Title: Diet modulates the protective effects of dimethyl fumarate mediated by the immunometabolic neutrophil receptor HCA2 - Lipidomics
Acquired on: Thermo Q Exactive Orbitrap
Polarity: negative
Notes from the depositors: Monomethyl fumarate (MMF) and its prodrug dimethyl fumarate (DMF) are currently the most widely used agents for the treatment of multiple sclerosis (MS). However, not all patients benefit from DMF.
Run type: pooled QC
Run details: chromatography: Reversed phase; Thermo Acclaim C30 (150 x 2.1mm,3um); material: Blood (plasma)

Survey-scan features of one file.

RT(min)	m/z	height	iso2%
7.67	1580.089	1.2e5	-
7.67	844.569	1.1e5	-
7.67	1829.045	8.7e4	-
7.67	833.564	8.2e4	-
7.67	1150.435	8.1e4	-
7.67	1598.066	7.5e4	-
7.67	789.524	6.6e4	-
7.67	928.490	6.0e4	-
7.67	1120.494	5.8e4	-
7.67	614.482	5.1e4	-
7.67	792.517	4.8e4	-
7.71	1606.104	5.7e5	-
7.71	786.508	4.6e5	-
7.71	1072.493	3.6e5	27
7.71	559.473	2.0e5	-
7.71	1064.477	1.9e5	56
7.71	1132.465	1.5e5	48
7.71	1556.086	1.5e5	89
7.71	560.476	1.2e5	-
7.71	1200.451	1.2e5	-
7.71	1624.074	1.2e5	-
7.71	1692.065	1.1e5	-
7.71	998.492	1.1e5	-
7.71	1760.052	9.5e4	70
7.71	1897.030	9.4e4	-
7.71	935.537	9.4e4	-
7.71	747.567	9.3e4	-
7.71	946.475	9.3e4	-
7.71	875.491	7.8e4	-
7.71	1062.468	7.8e4	-
7.71	1268.439	7.0e4	-
7.71	1870.025	6.8e4	-
7.71	1202.453	6.2e4	-
7.71	581.454	5.4e4	-
7.71	1336.425	4.7e4	-
7.77	1656.121	5.6e5	54
7.77	1674.092	4.7e5	-
7.77	1190.497	4.4e5	-
7.77	1724.108	4.4e5	53
7.77	1792.096	3.7e5	-
7.77	1742.079	3.6e5	-
7.77	864.575	3.3e5	-
7.77	1810.067	3.2e5	-
7.77	796.514	3.0e5	-
7.77	1258.483	2.4e5	-
7.77	840.531	2.4e5	-
7.77	996.493	1.8e5	-
7.77	1879.058	1.8e5	-
7.77	1326.471	1.7e5	-
7.77	976.505	1.7e5	-
7.77	894.587	1.6e5	-
7.77	1947.036	1.4e5	-
7.77	1784.051	1.2e5	-
7.77	932.564	1.2e5	-
7.77	1003.525	1.2e5	-
7.77	1044.494	1.1e5	-
7.77	1136.525	9.9e4	-
7.77	1648.078	9.1e4	-
7.77	1766.079	8.9e4	-
7.77	1001.554	8.0e4	-
7.77	1852.040	7.4e4	-
7.77	1021.493	6.8e4	-
7.83	862.562	2.6e5	-
7.83	808.550	1.4e5	-
7.83	1698.091	1.1e5	-
7.83	1630.103	1.0e5	-
7.83	2004.009	8.3e4	-
7.83	1820.025	6.9e4	-
7.87	957.443	3.9e5	-
7.87	703.540	3.9e5	-
7.87	1732.067	3.2e5	-
7.87	1613.061	3.1e5	-
7.87	1025.431	2.8e5	-
7.87	1800.056	2.7e5	-
7.87	1867.041	1.8e5	-
7.87	1750.039	1.6e5	-
7.87	1817.027	1.4e5	-
7.87	1876.002	1.3e5	-
7.87	1935.022	1.3e5	-
7.87	1007.513	1.1e5	-
7.87	822.594	7.9e4	-
7.90	1716.044	4.4e5	-
7.90	1197.455	3.8e5	-
7.90	1806.009	3.0e5	-
7.90	602.482	2.7e5	-
7.90	915.478	2.3e5	-
7.90	1740.026	2.2e5	-
7.90	1808.011	2.2e5	-
7.90	1637.061	1.7e5	-
7.90	771.519	1.6e5	-
7.90	942.497	1.4e5	-
7.90	1051.451	1.1e5	-
7.90	1010.481	9.4e4	-
7.90	969.530	9.4e4	-
7.90	378.153	8.4e4	-
7.90	2667.571	8.1e4	-
7.94	1707.063	5.5e5	75
7.94	1775.050	4.4e5	69
7.94	1632.119	3.2e5	54
7.94	1843.038	2.9e5	82
7.94	1582.102	2.8e5	63
7.94	712.493	2.3e5	-
7.94	1109.695	2.2e5	-
7.94	1911.024	1.9e5	75
7.94	1063.691	1.7e5	-
7.94	2625.581	1.7e5	-
7.94	1700.112	1.6e5	73
7.94	405.189	1.4e5	-
7.94	2047.997	1.2e5	-
7.94	1837.089	1.1e5	-
7.94	2523.620	1.0e5	-
7.94	1981.020	9.8e4	-
7.94	2750.548	9.5e4	-
7.94	1786.069	8.9e4	-
7.94	782.534	8.4e4	-
7.94	2739.539	8.0e4	-
7.98	1733.081	5.3e5	53
7.98	840.577	5.1e5	-
7.98	1812.082	4.0e5	71
7.98	816.531	3.6e5	32
7.98	1801.064	3.4e5	72
7.98	1880.070	3.0e5	58
7.98	870.586	2.9e5	-
7.98	843.550	2.6e5	-
7.98	1167.500	2.4e5	-
7.98	1768.091	2.3e5	46
7.98	1650.092	2.1e5	46
7.98	1869.058	2.0e5	96
7.98	1948.054	1.8e5	-
7.98	1044.539	1.6e5	-
7.98	908.564	1.5e5	-
7.98	976.550	1.4e5	-
7.98	2583.614	1.3e5	-
7.98	2005.017	1.3e5	-
7.98	2650.589	1.2e5	-
7.98	2558.601	1.1e5	-
7.98	2016.043	1.1e5	-
7.98	938.575	1.1e5	-
7.98	2658.559	1.0e5	-
7.98	1047.511	1.0e5	-
7.98	911.537	1.0e5	-
7.98	767.487	9.4e4	-
7.98	1193.544	9.3e4	-
7.98	1689.093	9.2e4	-
7.98	1024.506	8.9e4	-
7.98	1854.058	8.4e4	-
7.98	1904.056	8.0e4	-
8.03	1087.497	3.5e5	-
8.03	1040.480	3.0e5	-
8.03	972.492	2.7e5	-
8.03	1108.467	2.3e5	-
8.03	983.463	2.1e5	-
8.03	752.523	1.9e5	-
8.03	1155.483	1.8e5	-
8.03	1937.038	1.4e5	83
8.03	1176.451	1.3e5	-
8.03	1809.022	1.0e5	-
8.03	1119.433	9.4e4	-
8.03	1115.499	9.3e4	-
8.03	1956.010	7.2e4	-
8.03	1757.079	6.2e4	-
8.08	684.543	3.4e5	-
8.08	1615.076	3.0e5	-
8.08	730.549	3.0e5	-
8.08	1683.057	2.7e5	-
8.08	1751.045	2.4e5	-
8.08	782.499	1.7e5	-
8.08	968.563	1.5e5	-
8.08	880.534	1.1e5	-
8.08	1112.527	1.0e5	-
8.08	1819.034	9.7e4	-
8.08	1888.022	8.8e4	-
8.08	918.499	6.4e4	-
8.08	1001.434	6.4e4	-
8.08	1068.670	6.4e4	-
8.08	2024.001	5.6e4	-
8.13	969.494	5.5e5	19
8.13	1166.498	4.1e5	-
8.13	1037.481	3.9e5	26
8.13	1105.469	2.5e5	-
8.13	1234.485	2.2e5	-
8.13	1173.458	1.3e5	-
8.13	1302.471	1.3e5	-
8.13	1036.553	8.9e4	-
8.13	1241.443	7.7e4	-
8.13	1180.516	7.5e4	-
8.13	719.489	7.5e4	-
8.13	959.463	7.3e4	-
8.13	1438.450	4.2e4	-
8.18	1370.461	7.1e4	-
8.18	926.592	6.9e4	-
8.18	588.899	5.5e4	-
8.18	520.911	4.6e4	-
8.20	888.502	3.8e5	-
8.20	995.512	2.9e5	-
8.20	1542.831	2.4e5	44
8.20	1063.499	2.4e5	-
8.20	956.488	2.0e5	-
8.20	1131.485	1.2e5	-
8.20	1610.818	1.0e5	-
